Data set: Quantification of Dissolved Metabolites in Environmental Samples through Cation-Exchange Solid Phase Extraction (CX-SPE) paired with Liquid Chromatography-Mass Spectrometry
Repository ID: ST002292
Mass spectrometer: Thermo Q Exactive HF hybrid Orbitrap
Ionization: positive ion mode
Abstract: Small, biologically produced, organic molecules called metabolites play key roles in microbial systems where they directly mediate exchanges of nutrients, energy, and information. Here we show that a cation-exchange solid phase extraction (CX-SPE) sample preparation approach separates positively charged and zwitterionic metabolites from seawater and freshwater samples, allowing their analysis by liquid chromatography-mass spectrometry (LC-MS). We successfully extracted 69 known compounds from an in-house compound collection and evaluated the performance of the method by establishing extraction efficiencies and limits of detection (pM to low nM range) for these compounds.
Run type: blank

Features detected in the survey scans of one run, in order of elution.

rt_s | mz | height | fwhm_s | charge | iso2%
98 | 321.181 | 8.0e4 | 21 | - | -
98 | 303.123 | 7.6e4 | 15 | - | -
98 | 333.181 | 7.5e4 | 17 | - | -
98 | 140.011 | 7.4e4 | 5 | - | -
98 | 356.186 | 7.4e4 | 14 | - | -
98 | 172.170 | 7.1e4 | 4 | - | -
98 | 293.186 | 7.0e4 | 11 | - | -
99 | 257.118 | 1.5e5 | 14 | - | -
99 | 158.154 | 1.4e5 | 11 | - | -
99 | 249.169 | 1.2e5 | 15 | - | -
99 | 363.228 | 1.1e5 | 16 | - | -
99 | 319.155 | 1.0e5 | 19 | - | -
99 | 345.181 | 9.4e4 | 12 | - | -
99 | 239.128 | 9.3e4 | 18 | - | -
99 | 241.123 | 7.9e4 | 12 | - | -
99 | 291.170 | 7.8e4 | 11 | - | -
99 | 284.222 | 7.4e4 | 9 | - | -
100 | 273.112 | 1.3e5 | 21 | - | -
100 | 251.070 | 1.3e5 | 5 | - | -
100 | 338.197 | 1.3e5 | 25 | - | -
100 | 203.147 | 1.2e5 | 9 | - | -
100 | 283.147 | 9.4e4 | 12 | - | -
100 | 257.234 | 8.8e4 | 8 | - | -
100 | 305.186 | 8.3e4 | 17 | - | -
100 | 335.197 | 8.0e4 | 18 | - | -
100 | 344.096 | 7.0e4 | 6 | - | -
100 | 207.138 | 1.5e5 | 14 | - | -
100 | 286.145 | 1.4e5 | 29 | - | -
100 | 217.163 | 1.4e5 | 13 | - | -
100 | 241.086 | 1.2e5 | 6 | - | -
100 | 249.131 | 1.1e5 | 19 | - | -
100 | 279.142 | 1.0e5 | 20 | - | -
100 | 235.116 | 9.8e4 | 9 | - | -
100 | 115.076 | 8.8e4 | 6 | - | -
100 | 284.128 | 8.4e4 | 14 | - | -
100 | 133.101 | 6.8e4 | 9 | - | -
101 | 324.181 | 1.4e5 | 24 | - | -
101 | 254.212 | 1.2e5 | 15 | - | -
101 | 299.128 | 1.1e5 | 21 | - | -
101 | 323.206 | 1.1e5 | 12 | - | -
101 | 296.243 | 1.1e5 | 6 | - | -
101 | 236.120 | 8.7e4 | 6 | - | -
101 | 307.165 | 7.6e4 | 6 | - | -
101 | 382.441 | 6.6e4 | 15 | - | -
102 | 189.127 | 1.5e5 | 11 | - | -
102 | 295.210 | 1.2e5 | 21 | - | -
102 | 272.165 | 1.2e5 | 15 | - | -
102 | 193.123 | 1.2e5 | 21 | - | -
102 | 274.181 | 1.2e5 | 27 | - | -
102 | 267.179 | 1.1e5 | 20 | - | -
102 | 243.102 | 1.1e5 | 20 | - | -
102 | 220.170 | 1.0e5 | 28 | - | -
102 | 101.097 | 9.9e4 | 5 | - | -
102 | 286.052 | 9.1e4 | 4 | - | -
102 | 83.086 | 8.9e4 | 4 | - | -
102 | 160.097 | 8.7e4 | 6 | - | -
102 | 286.202 | 7.7e4 | 10 | - | -
103 | 298.202 | 1.4e5 | 44 | - | -
103 | 302.139 | 1.4e5 | 25 | - | -
103 | 149.060 | 1.3e5 | 8 | - | -
103 | 258.149 | 1.3e5 | 16 | - | -
103 | 290.139 | 1.2e5 | 34 | - | -
103 | 225.149 | 1.2e5 | 13 | - | -
103 | 295.174 | 1.1e5 | 21 | - | -
103 | 222.185 | 1.1e5 | 19 | - | -
103 | 151.112 | 1.1e5 | 18 | - | -
103 | 185.115 | 1.0e5 | 4 | - | -
103 | 201.091 | 9.9e4 | 15 | - | -
103 | 253.163 | 9.5e4 | 29 | - | -
103 | 244.170 | 9.4e4 | 12 | - | -
103 | 326.197 | 8.8e4 | 40 | - | -
103 | 105.070 | 8.5e4 | 41 | - | -
103 | 227.147 | 8.4e4 | 9 | - | -
103 | 249.160 | 8.2e4 | 4 | - | -
103 | 319.165 | 7.1e4 | 8 | - | -
103 | 256.133 | 7.0e4 | 6 | - | -
103 | 294.134 | 6.5e4 | 16 | - | -
104 | 130.123 | 1.4e5 | 10 | - | -
105 | 105.045 | 1.5e5 | 91 | - | -
105 | 211.133 | 1.5e5 | 21 | - | -
105 | 310.239 | 1.5e5 | 21 | - | -
105 | 247.097 | 1.4e5 | 20 | - | -
105 | 179.107 | 1.4e5 | 26 | - | -
105 | 281.158 | 1.4e5 | 19 | - | -
105 | 267.142 | 1.3e5 | 18 | - | -
105 | 332.149 | 1.1e5 | 40 | - | -
105 | 349.212 | 9.1e4 | 24 | - | -
105 | 137.096 | 9.0e4 | 40 | - | -
105 | 272.186 | 9.0e4 | 13 | - | -
105 | 201.131 | 8.9e4 | 14 | - | -
105 | 253.126 | 8.8e4 | 10 | - | -
105 | 237.124 | 8.5e4 | 8 | - | -
105 | 225.112 | 7.5e4 | 6 | - | -
105 | 225.168 | 7.5e4 | 11 | - | -
106 | 193.086 | 1.1e5 | 12 | - | -
106 | 197.117 | 1.1e5 | 10 | - | -
106 | 259.097 | 1.0e5 | 20 | - | -
106 | 288.123 | 9.9e4 | 42 | - | -
106 | 267.153 | 9.5e4 | 8 | - | -
106 | 207.084 | 9.2e4 | 11 | - | -
106 | 119.086 | 8.9e4 | 21 | - | -
106 | 340.212 | 8.8e4 | 24 | - | -
106 | 230.154 | 8.7e4 | 9 | - | -
106 | 391.332 | 8.6e4 | 7 | - | -
106 | 89.072 | 7.5e4 | 4 | - | -
106 | 255.142 | 6.6e4 | 14 | - | -
106 | 325.195 | 6.2e4 | 6 | - | -
107 | 242.117 | 1.1e5 | 13 | - | -
107 | 84.064 | 8.5e4 | 95 | - | -
107 | 229.086 | 7.9e4 | 20 | - | -
108 | 193.068 | 1.5e5 | 8 | - | -
108 | 199.115 | 1.1e5 | 8 | - | -
108 | 169.068 | 1.1e5 | 7 | - | -
108 | 275.068 | 1.1e5 | 5 | - | -
108 | 302.244 | 9.2e4 | 9 | - | -
108 | 155.107 | 9.1e4 | 6 | - | -
108 | 235.153 | 8.8e4 | 14 | - | -
108 | 285.112 | 8.3e4 | 21 | - | -
108 | 284.150 | 6.6e4 | 6 | - | -
109 | 365.207 | 1.4e5 | 118 | - | -
109 | 314.139 | 1.1e5 | 24 | - | -
109 | 99.092 | 1.0e5 | 49 | - | -
109 | 193.134 | 9.7e4 | 51 | - | -
109 | 260.201 | 9.6e4 | 14 | - | -
109 | 257.152 | 9.1e4 | 13 | - | -
109 | 279.171 | 8.9e4 | 12 | - | -
110 | 210.170 | 1.3e5 | 6 | - | -
110 | 121.101 | 1.3e5 | 30 | - | -
110 | 117.091 | 8.9e4 | 14 | - | -
110 | 162.128 | 8.5e4 | 6 | - | -
111 | 145.134 | 1.5e5 | 6 | - | -
111 | 242.223 | 1.2e5 | 9 | - | -
111 | 233.081 | 7.9e4 | 21 | - | -
111 | 431.014 | 7.4e4 | 25 | - | -
111 | 246.185 | 7.3e4 | 7 | - | -
112 | 256.191 | 1.4e5 | 24 | - | -
112 | 284.222 | 1.2e5 | 9 | - | -
112 | 289.155 | 1.1e5 | 6 | - | -
112 | 110.097 | 9.8e4 | 28 | - | -
112 | 371.228 | 9.4e4 | 7 | - | -
112 | 229.126 | 8.7e4 | 17 | - | -
112 | 136.076 | 8.6e4 | 13 | - | -
112 | 456.027 | 7.6e4 | 26 | - | -
112 | 197.129 | 7.1e4 | 5 | - | -
112 | 160.097 | 6.9e4 | 13 | - | -
112 | 151.076 | 6.7e4 | 7 | - | -
112 | 490.188 | 6.5e4 | 5 | - | -
112 | 432.238 | 6.3e4 | 5 | - | -
113 | 181.068 | 1.5e5 | 8 | - | -
113 | 136.112 | 1.4e5 | 18 | - | -
113 | 159.113 | 1.4e5 | 6 | - | -
113 | 111.081 | 1.1e5 | 12 | - | -
113 | 326.233 | 1.1e5 | 34 | - | -
113 | 265.155 | 9.3e4 | 16 | - | -
113 | 136.087 | 8.9e4 | 14 | - | -
113 | 318.134 | 5.7e4 | 6 | - | -
114 | 289.194 | 1.2e5 | 11 | - | -
114 | 229.032 | 9.4e4 | 8 | - | -
114 | 175.076 | 1.4e5 | 25 | - | -
114 | 265.163 | 1.3e5 | 27 | - | -
114 | 200.071 | 1.3e5 | 5 | - | -
114 | 161.096 | 1.2e5 | 14 | - | -
114 | 219.142 | 1.2e5 | 11 | - | -
114 | 212.033 | 8.3e4 | 15 | - | -
114 | 197.137 | 7.2e4 | 11 | - | -
114 | 290.212 | 6.3e4 | 7 | - | -
114 | 198.095 | 5.6e4 | 5 | - | -
115 | 67.042 | 5.9e4 | 5 | - | -
115 | 141.001 | 5.2e4 | 7 | - | -
116 | 226.191 | 1.4e5 | 10 | - | -
116 | 335.197 | 9.2e4 | 14 | - | -
116 | 275.179 | 8.6e4 | 9 | - | -
116 | 384.221 | 7.3e4 | 22 | - | -
116 | 225.160 | 7.0e4 | 8 | - | -
117 | 271.097 | 1.4e5 | 14 | - | -
117 | 328.233 | 1.1e5 | 6 | - | -
117 | 191.070 | 9.4e4 | 26 | - | -
117 | 97.065 | 8.8e4 | 33 | - | -
117 | 165.102 | 8.3e4 | 31 | - | -
117 | 316.227 | 6.1e4 | 8 | - | -
117 | 160.133 | 5.4e4 | 9 | - | -
117 | 274.108 | 5.2e4 | 6 | - | -
117 | 139.112 | 4.9e4 | 7 | - | -
118 | 123.117 | 1.2e5 | 26 | - | -
118 | 169.086 | 7.4e4 | 14 | - | -
118 | 213.037 | 7.3e4 | 6 | - | -
118 | 215.110 | 6.7e4 | 13 | - | -
119 | 262.111 | 1.5e5 | 15 | - | -
119 | 150.027 | 7.3e4 | 341 | - | -
119 | 93.045 | 6.3e4 | 16 | - | -
120 | 492.168 | 8.3e4 | 6 | - | -
120 | 286.165 | 7.8e4 | 19 | - | -
120 | 151.087 | 7.5e4 | 30 | - | -
120 | 249.112 | 6.9e4 | 5 | - | -
120 | 320.164 | 6.5e4 | 10 | - | -
120 | 242.187 | 6.4e4 | 6 | - | -
120 | 146.118 | 5.0e4 | 14 | - | -
121 | 257.153 | 1.3e5 | 10 | - | -
121 | 158.064 | 1.3e5 | 8 | - | -
121 | 95.086 | 1.3e5 | 38 | - | -
121 | 231.048 | 1.0e5 | 9 | - | -
121 | 261.116 | 1.0e5 | 6 | - | -
121 | 104.037 | 9.4e4 | 549 | - | -
121 | 396.395 | 8.1e4 | 15 | - | -
121 | 248.186 | 7.7e4 | 6 | - | -
121 | 208.079 | 6.8e4 | 6 | - | -
121 | 111.067 | 6.1e4 | 7 | - | -
121 | 348.217 | 5.1e4 | 5 | - | -
121 | 65.027 | 4.9e4 | 5 | - | -
122 | 285.181 | 1.3e5 | 35 | - | -
122 | 154.050 | 1.2e5 | 10 | - | -
122 | 296.170 | 6.0e4 | 5 | - | -
123 | 435.090 | 1.5e5 | 4 | - | -
123 | 107.086 | 1.4e5 | 20 | - | -
123 | 312.217 | 1.4e5 | 39 | - | -
123 | 206.081 | 1.1e5 | 20 | - | -
123 | 153.037 | 8.6e4 | 8 | - | -
123 | 467.153 | 7.3e4 | 10 | - | -
123 | 721.507 | 6.6e4 | 17 | - | -
123 | 268.118 | 6.0e4 | 5 | - | -
123 | 431.385 | 5.8e4 | 12 | - | -
123 | 484.179 | 5.8e4 | 6 | - | -
123 | 148.112 | 5.6e4 | 9 | - | -
124 | 304.133 | 1.4e5 | 5 | - | -
124 | 305.223 | 1.2e5 | 5 | - | -
124 | 445.001 | 1.2e5 | 5 | - | -
124 | 203.111 | 9.4e4 | 6 | - | -
124 | 93.070 | 9.3e4 | 14 | - | -
124 | 203.071 | 8.2e4 | 11 | - | -
124 | 111.044 | 7.8e4 | 5 | - | -
124 | 381.239 | 7.6e4 | 11 | - | -
124 | 267.102 | 7.5e4 | 15 | - | -
124 | 316.176 | 6.5e4 | 12 | - | -
124 | 405.054 | 5.8e4 | 13 | - | -
124 | 350.197 | 5.8e4 | 17 | - | -
124 | 236.092 | 5.6e4 | 8 | - | -
124 | 346.165 | 4.9e4 | 7 | - | -
124 | 298.155 | 1.5e5 | 4 | - | -
124 | 125.084 | 1.4e5 | 4 | - | -
124 | 448.141 | 1.2e5 | 7 | - | -
124 | 456.074 | 1.1e5 | 8 | - | -
124 | 446.260 | 9.8e4 | 8 | - | -
124 | 258.113 | 9.1e4 | 22 | - | -
124 | 194.081 | 8.9e4 | 4 | - | -
124 | 221.081 | 8.5e4 | 13 | - | -
124 | 394.234 | 6.9e4 | 30 | - | -
124 | 492.324 | 6.8e4 | 11 | - | -
124 | 67.042 | 6.2e4 | 9 | - | -
124 | 153.102 | 5.3e4 | 9 | - | -
125 | 123.105 | 1.5e5 | 10 | - | -
125 | 257.153 | 1.4e5 | 10 | - | -
125 | 265.191 | 1.3e5 | 5 | - | -
125 | 346.249 | 1.1e5 | 10 | - | -
125 | 123.081 | 1.0e5 | 21 | - | -
125 | 233.129 | 8.9e4 | 8 | - | -
125 | 281.223 | 7.5e4 | 4 | - | -
125 | 107.073 | 7.4e4 | 5 | - | -
125 | 460.270 | 6.7e4 | 16 | - | -
125 | 310.044 | 6.7e4 | 14 | - | -
125 | 141.139 | 4.9e4 | 13 | - | -
125 | 445.383 | 4.7e4 | 9 | - | -
125 | 474.269 | 4.6e4 | 11 | - | -
126 | 291.207 | 1.3e5 | 5 | - | -
126 | 201.095 | 1.3e5 | 8 | - | -
126 | 219.105 | 1.2e5 | 6 | - | -
126 | 245.081 | 9.2e4 | 6 | - | -
126 | 134.097 | 7.5e4 | 17 | - | -
126 | 107.061 | 6.2e4 | 5 | - | -
126 | 207.018 | 6.1e4 | 15 | - | -
126 | 136.022 | 5.5e4 | 9 | - | -
126 | 157.170 | 5.4e4 | 6 | - | -
127 | 109.089 | 1.2e5 | 5 | - | -
127 | 84.081 | 1.2e5 | 8 | - | -
127 | 143.118 | 1.1e5 | 7 | - | -
127 | 163.087 | 6.9e4 | 14 | - | -
127 | 290.269 | 6.6e4 | 20 | - | -
127 | 274.202 | 5.1e4 | 6 | - | -
128 | 135.105 | 1.3e5 | 7 | - | -
128 | 177.113 | 8.8e4 | 5 | - | -
128 | 214.127 | 5.8e4 | 9 | - | -
129 | 134.060 | 8.5e4 | 6 | - | -
130 | 343.296 | 6.8e4 | 23 | - | -
130 | 122.060 | 6.7e4 | 7 | - | -
130 | 415.212 | 5.9e4 | 7 | - | -
130 | 69.045 | 5.3e4 | 7 | - | -
130 | 207.102 | 4.8e4 | 6 | - | -
130 | 125.096 | 4.7e4 | 7 | - | -
130 | 143.082 | 4.4e4 | 6 | - | -
130 | 60.067 | 4.1e4 | 4 | - | -
131 | 402.234 | 1.4e5 | 6 | - | -
131 | 442.058 | 1.2e5 | 5 | - | -
131 | 271.997 | 1.1e5 | 5 | - | -
131 | 300.217 | 8.8e4 | 6 | - | -
131 | 219.113 | 6.2e4 | 9 | - | -
131 | 231.065 | 5.4e4 | 10 | - | -
132 | 161.071 | 1.1e5 | 5 | - | -
132 | 256.202 | 5.4e4 | 4 | - | -
132 | 218.129 | 4.9e4 | 5 | - | -
133 | 331.144 | 1.5e5 | 4 | - | -
133 | 196.145 | 1.3e5 | 6 | - | -
133 | 120.081 | 1.3e5 | 11 | - | -
133 | 143.073 | 1.3e5 | 11 | - | -
133 | 272.150 | 1.0e5 | 7 | - | -
133 | 129.103 | 1.0e5 | 10 | - | -
133 | 258.170 | 8.6e4 | 42 | - | -
133 | 260.140 | 8.5e4 | 4 | - | -
134 | 204.066 | 1.5e5 | 6 | - | -
134 | 227.176 | 1.5e5 | 7 | - | -
134 | 137.071 | 1.1e5 | 8 | - | -
134 | 274.213 | 9.1e4 | 10 | - | -
134 | 316.197 | 7.7e4 | 4 | - | -
134 | 235.108 | 4.9e4 | 16 | - | -
135 | 207.066 | 1.5e5 | 4 | - | -
135 | 220.097 | 1.5e5 | 8 | - | -
135 | 96.081 | 1.5e5 | 31 | - | -
135 | 190.086 | 1.4e5 | 8 | - | -
135 | 253.119 | 1.4e5 | 6 | - | -
135 | 211.144 | 1.4e5 | 4 | - | -
135 | 222.076 | 1.3e5 | 5 | - | -
135 | 310.165 | 1.3e5 | 42 | - | -
135 | 264.123 | 1.3e5 | 39 | - | -
135 | 244.155 | 1.3e5 | 17 | - | -
135 | 224.092 | 1.3e5 | 6 | - | -
135 | 226.108 | 1.2e5 | 6 | - | -
135 | 283.148 | 1.1e5 | 5 | - | -
135 | 296.128 | 1.1e5 | 17 | - | -
135 | 184.097 | 1.1e5 | 11 | - | -
135 | 223.108 | 1.1e5 | 5 | - | -
135 | 250.108 | 1.1e5 | 8 | - | -
135 | 136.076 | 1.1e5 | 8 | - | -
135 | 300.181 | 1.0e5 | 28 | - | -
135 | 150.055 | 1.0e5 | 6 | - | -
135 | 195.113 | 1.0e5 | 7 | - | -
135 | 284.197 | 1.0e5 | 20 | - | -
135 | 308.150 | 9.7e4 | 11 | - | -
135 | 181.097 | 9.7e4 | 8 | - | -
135 | 237.124 | 9.6e4 | 8 | - | -
135 | 274.108 | 9.6e4 | 6 | - | -
135 | 248.092 | 9.3e4 | 7 | - | -
135 | 281.150 | 9.2e4 | 11 | - | -
135 | 227.139 | 9.1e4 | 8 | - | -
135 | 106.066 | 9.1e4 | 17 | - | -
135 | 127.087 | 9.0e4 | 11 | - | -
135 | 242.085 | 8.9e4 | 4 | - | -
135 | 267.179 | 8.9e4 | 8 | - | -
135 | 236.092 | 8.6e4 | 8 | - | -
135 | 169.068 | 8.4e4 | 5 | - | -
135 | 183.113 | 8.4e4 | 8 | - | -
135 | 320.149 | 8.2e4 | 10 | - | -
135 | 225.124 | 8.1e4 | 11 | - | -
135 | 192.065 | 7.6e4 | 8 | - | -
135 | 186.059 | 7.2e4 | 5 | - | -
135 | 300.228 | 7.2e4 | 4 | - | -
135 | 209.129 | 7.1e4 | 12 | - | -
135 | 292.118 | 7.0e4 | 11 | - | -
135 | 238.075 | 7.0e4 | 8 | - | -
135 | 306.134 | 6.9e4 | 12 | - | -
135 | 167.082 | 6.8e4 | 6 | - | -
135 | 244.118 | 6.5e4 | 7 | - | -
135 | 193.096 | 6.0e4 | 24 | - | -
135 | 339.109 | 5.9e4 | 4 | - | -
135 | 263.139 | 5.7e4 | 8 | - | -
135 | 140.071 | 5.7e4 | 10 | - | -
135 | 128.071 | 5.2e4 | 8 | - | -
135 | 111.081 | 4.8e4 | 11 | - | -
136 | 258.134 | 1.5e5 | 6 | - | -
136 | 88.040 | 1.5e5 | 4 | - | -
136 | 182.081 | 1.4e5 | 8 | - | -
136 | 197.129 | 1.4e5 | 6 | - | -
136 | 276.123 | 1.3e5 | 8 | - | -
136 | 286.166 | 1.3e5 | 5 | - | -
136 | 246.170 | 1.2e5 | 5 | - | -
136 | 249.124 | 9.5e4 | 25 | - | -
136 | 270.134 | 9.4e4 | 8 | - | -
136 | 139.087 | 9.1e4 | 23 | - | -
136 | 170.081 | 9.0e4 | 5 | - | -
136 | 181.134 | 8.0e4 | 4 | - | -
136 | 232.155 | 7.9e4 | 9 | - | -
136 | 253.155 | 7.8e4 | 9 | - | -
136 | 169.097 | 7.3e4 | 12 | - | -
136 | 179.082 | 7.0e4 | 5 | - | -
136 | 267.134 | 6.6e4 | 7 | - | -
136 | 243.142 | 6.4e4 | 4 | - | -
136 | 338.197 | 6.1e4 | 7 | - | -
136 | 247.167 | 5.3e4 | 4 | - | -
136 | 346.165 | 4.7e4 | 6 | - | -
136 | 176.071 | 1.2e5 | 18 | - | -
136 | 82.066 | 9.6e4 | 7 | - | -
136 | 142.098 | 9.2e4 | 8 | - | -
136 | 394.189 | 7.4e4 | 9 | - | -
137 | 115.087 | 1.3e5 | 14 | - | -
137 | 163.098 | 1.2e5 | 9 | - | -
137 | 140.082 | 1.1e5 | 5 | - | -
137 | 103.087 | 1.1e5 | 13 | - | -
137 | 140.118 | 9.4e4 | 23 | - | -
137 | 154.098 | 9.0e4 | 5 | - | -
137 | 126.066 | 8.2e4 | 21 | - | -
137 | 149.082 | 8.1e4 | 10 | - | -
137 | 230.248 | 5.5e4 | 35 | - | -
139 | 111.067 | 8.7e4 | 295 | - | -
